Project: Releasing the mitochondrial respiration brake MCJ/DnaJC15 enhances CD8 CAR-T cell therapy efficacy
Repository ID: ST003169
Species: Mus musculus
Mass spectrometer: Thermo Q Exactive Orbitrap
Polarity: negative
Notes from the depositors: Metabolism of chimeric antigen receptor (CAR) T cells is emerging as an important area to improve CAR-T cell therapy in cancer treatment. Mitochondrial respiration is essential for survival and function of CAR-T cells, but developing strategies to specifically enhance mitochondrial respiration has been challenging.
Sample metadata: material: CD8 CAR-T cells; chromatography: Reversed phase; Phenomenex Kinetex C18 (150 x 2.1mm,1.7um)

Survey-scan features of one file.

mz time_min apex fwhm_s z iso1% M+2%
165.019 0.97 7.9e5 3 1 9 -
117.056 0.99 1.0e6 2 1 5 -
177.968 0.99 7.5e5 4 - - -
96.970 1.02 1.3e6 2 - - -
96.960 1.03 7.1e5 9 - - -
96.970 1.05 2.4e6 2 - - -
96.970 1.06 2.8e6 2 - - -
96.970 1.06 2.9e6 1 - - -
235.974 1.10 7.2e5 1 - - -
96.970 1.11 4.0e6 5 1 0 -
96.970 1.12 4.0e6 2 1 0 -
145.963 1.15 1.4e6 5 - - -
127.040 1.18 9.5e5 2 1 6 -
235.974 1.18 6.7e5 7 - - -
96.970 1.19 3.8e6 5 - - -
96.970 1.25 3.5e6 1 - - -
145.963 1.25 1.4e6 2 - - -
164.072 1.28 1.6e6 3 1 10 -
145.963 1.28 1.4e6 1 - - -
96.970 1.29 3.3e6 2 - - -
121.030 1.38 8.3e5 4 1 8 -
145.963 1.39 1.4e6 3 - - -
96.970 1.41 2.8e6 5 - - -
116.929 1.44 7.1e5 5 - - -
96.970 1.47 2.4e6 5 - - -
116.929 1.47 7.2e5 2 - - -
145.963 1.54 1.3e6 6 - - -
192.067 1.55 7.9e5 3 1 11 -
116.929 1.55 7.5e5 5 - - -
145.963 1.61 1.3e6 1 - - -
145.963 1.63 1.3e6 2 - - -
145.963 1.68 1.4e6 7 - - -
204.124 1.74 1.3e6 1 1 9 -
289.102 1.74 3.6e6 1 1 15 4
333.092 1.74 9.8e5 1 1 17 -
307.112 1.75 2.0e6 1 1 16 5
273.098 1.75 9.3e5 1 1 13 -
186.114 1.75 3.6e6 1 1 9 -
203.083 1.76 2.5e6 1 1 11 -
257.103 1.76 1.1e6 2 1 14 -
274.112 1.76 8.2e5 1 - - -
259.119 1.76 7.9e5 2 1 11 -
207.012 1.77 8.0e5 2 1 11 -
353.049 1.78 5.1e6 2 1 20 4
168.989 1.78 1.2e7 1 1 3 -
212.979 1.78 6.5e6 1 1 4 -
213.015 1.78 1.0e6 2 1 10 4
189.113 1.78 9.2e5 2 1 8 -
333.092 1.79 6.6e6 2 1 18 4
183.005 1.79 2.0e6 2 1 6 -
289.102 1.79 1.3e6 2 1 14 4
241.145 1.79 1.1e6 2 1 14 -
227.093 1.79 7.6e5 2 1 12 -
261.134 1.79 1.3e6 2 1 14 -
239.078 1.79 3.3e6 1 - - -
273.134 1.79 1.2e6 2 1 17 -
159.103 1.79 7.6e5 3 1 11 -
221.082 1.80 5.3e6 2 1 13 -
201.113 1.80 1.4e6 2 1 11 -
157.087 1.80 1.0e6 3 1 8 -
297.171 1.80 6.4e5 2 1 21 -
241.072 1.80 1.1e6 2 2 30 -
248.080 1.81 6.6e6 2 2 26 -
281.143 1.81 1.7e6 2 1 12 6
497.167 1.81 8.6e5 2 1 25 -
251.096 1.81 3.5e6 2 1 12 4
255.088 1.81 8.8e5 2 2 25 -
243.124 1.82 1.4e6 3 1 12 -
211.098 1.82 2.6e6 2 1 12 -
498.290 1.82 2.3e6 2 1 32 5
257.139 1.82 1.0e6 4 - - -
173.118 1.83 3.7e6 3 1 10 -
215.129 1.83 1.5e6 2 1 12 -
295.155 1.83 7.5e5 2 1 16 -
227.129 1.83 9.9e5 5 1 13 -
127.001 1.83 7.4e5 34 - - -
448.307 1.83 1.3e6 2 1 29 4
185.082 1.83 1.1e6 4 1 12 -
289.129 1.83 8.1e5 4 - - -
331.140 1.83 7.9e5 4 1 18 -
245.139 1.84 9.4e5 2 1 16 10
299.044 1.84 7.9e5 5 - - -
417.213 1.84 7.6e5 2 1 24 -
317.124 1.84 7.0e5 3 1 18 -
87.009 1.84 7.2e5 4 - - -
285.083 1.85 7.3e6 6 1 8 7
171.103 1.85 4.2e6 5 1 10 -
275.054 1.85 1.8e6 5 1 6 38
305.124 1.85 7.5e5 3 1 17 -
319.140 1.85 7.0e5 4 1 18 -
299.099 1.85 4.1e6 6 - - -
187.134 1.85 1.7e6 3 1 11 -
241.108 1.85 1.6e6 4 1 13 -
185.118 1.85 1.6e6 4 1 10 -
112.986 1.85 7.6e5 20 - - -
286.083 1.85 7.6e5 6 1 17 -
239.078 1.86 1.3e7 5 1 8 7
259.155 1.86 6.7e5 3 1 16 -
240.077 1.86 1.4e6 6 - - -
257.103 1.86 1.3e6 3 1 16 -
115.076 1.87 1.0e6 3 1 7 -
229.145 1.87 8.6e5 6 1 17 -
145.963 1.87 1.6e6 22 - - -
333.156 1.87 9.1e5 4 1 18 -
431.229 1.88 1.9e6 2 1 22 -
146.025 1.88 1.3e6 3 - - -
141.017 1.88 8.7e5 19 - - -
317.161 1.88 1.4e6 4 1 20 -
315.181 1.89 1.1e6 3 1 21 -
215.092 1.89 7.6e5 4 - - -
155.071 1.89 7.2e5 6 1 12 -
277.184 1.89 3.5e6 3 - - -
305.161 1.89 1.1e6 5 1 14 -
265.148 1.90 5.5e7 3 1 13 4
297.153 1.90 7.5e6 3 1 16 9
99.045 1.91 6.5e5 7 - - -
207.106 1.92 2.2e6 12 - - -
242.176 1.92 3.8e6 2 1 14 -
291.200 1.92 2.2e6 3 - - -
271.155 1.92 9.3e5 4 1 15 -
487.255 1.92 9.3e5 3 1 33 -
311.169 1.92 1.5e7 3 1 17 5
182.989 1.92 8.8e5 3 - - -
309.174 1.93 1.1e6 3 - - -
201.113 1.93 7.9e5 2 - - -
201.150 1.93 7.6e5 6 - - -
241.145 1.94 1.1e6 3 1 17 -
305.216 1.94 8.4e5 3 - - -
568.362 1.94 6.6e6 11 1 30 -
255.233 1.94 1.3e6 36 1 23 -
325.184 1.95 1.4e7 3 1 17 5
221.121 1.95 8.0e6 12 1 10 4
582.378 1.95 6.8e6 12 1 31 6
353.200 1.95 1.1e6 3 1 18 -
470.349 1.95 1.0e6 13 - - -
397.227 1.95 6.8e5 2 - - -
237.098 1.95 6.4e5 10 - - -
444.333 1.95 6.4e5 8 1 28 -
293.179 1.95 2.6e6 3 1 14 5
253.145 1.95 1.2e6 2 - - -
273.171 1.96 6.4e5 4 - - -
138.020 1.96 1.2e6 3 - - -
243.160 1.97 2.1e6 2 1 14 -
150.002 1.97 2.2e6 3 1 10 6
339.200 1.98 5.4e6 3 1 20 7
309.171 1.99 1.2e6 4 1 24 -
638.368 2.00 1.5e6 18 - - -
213.150 2.00 5.3e6 1 - - -
215.165 2.00 1.6e6 4 1 14 -
177.092 2.01 6.6e5 3 - - -
657.349 2.01 6.5e5 3 1 49 -
213.150 2.02 5.7e6 2 1 14 -
697.357 2.02 6.9e5 3 1 38 -
293.176 2.02 1.0e7 3 1 18 1
152.035 2.02 9.0e5 4 - - -
281.249 2.03 1.7e6 12 - - -
236.105 2.03 7.7e5 3 - - -
387.239 2.03 1.7e6 3 1 26 7
484.364 2.03 1.1e6 12 1 31 -
652.383 2.04 1.6e6 15 1 33 -
199.134 2.04 7.7e5 9 - - -
904.556 2.04 1.6e6 16 - - -
890.540 2.04 1.1e6 17 1 50 18
905.559 2.06 7.0e5 19 - - -
872.529 2.07 7.9e5 17 - - -
229.181 2.07 7.0e5 5 1 15 -
810.529 2.08 7.3e5 12 - - -
786.529 2.08 1.1e6 13 1 49 -
227.165 2.08 9.8e5 5 1 13 -
806.498 2.08 7.0e5 11 1 53 -
758.497 2.08 6.5e5 11 - - -
277.145 2.09 3.5e6 4 1 19 -
143.108 2.09 1.2e6 3 1 8 -
153.092 2.10 8.3e5 4 - - -
283.192 2.11 6.6e5 4 1 17 -
229.145 2.11 5.3e6 3 1 13 -
465.305 2.11 8.5e5 2 1 25 -
99.009 2.12 1.4e6 3 - - -
886.545 2.12 1.0e6 16 - - -
297.171 2.12 9.7e5 3 - - -
305.176 2.12 6.5e6 4 1 18 2
365.164 2.12 1.6e6 19 1 12 -
239.060 2.12 1.3e6 4 1 8 -
239.129 2.13 2.6e6 3 1 16 -
145.963 2.13 1.6e6 2 - - -
285.207 2.14 9.3e5 4 1 18 -
243.197 2.14 9.4e5 4 - - -
420.250 2.15 8.2e6 3 1 22 4
374.245 2.15 5.1e6 3 1 24 -
434.266 2.15 4.0e6 3 - - -
437.241 2.15 9.2e5 3 - - -
134.895 2.15 1.6e6 4 - - -
467.287 2.16 1.7e6 23 - - -
435.270 2.16 9.5e5 3 - - -
211.134 2.17 1.1e6 3 - - -
157.123 2.18 1.4e7 1 1 11 -
255.197 2.18 3.2e6 3 1 13 -
487.419 2.18 2.1e6 3 1 29 -
453.271 2.18 1.4e6 22 1 27 -
463.328 2.18 6.8e5 3 - - -
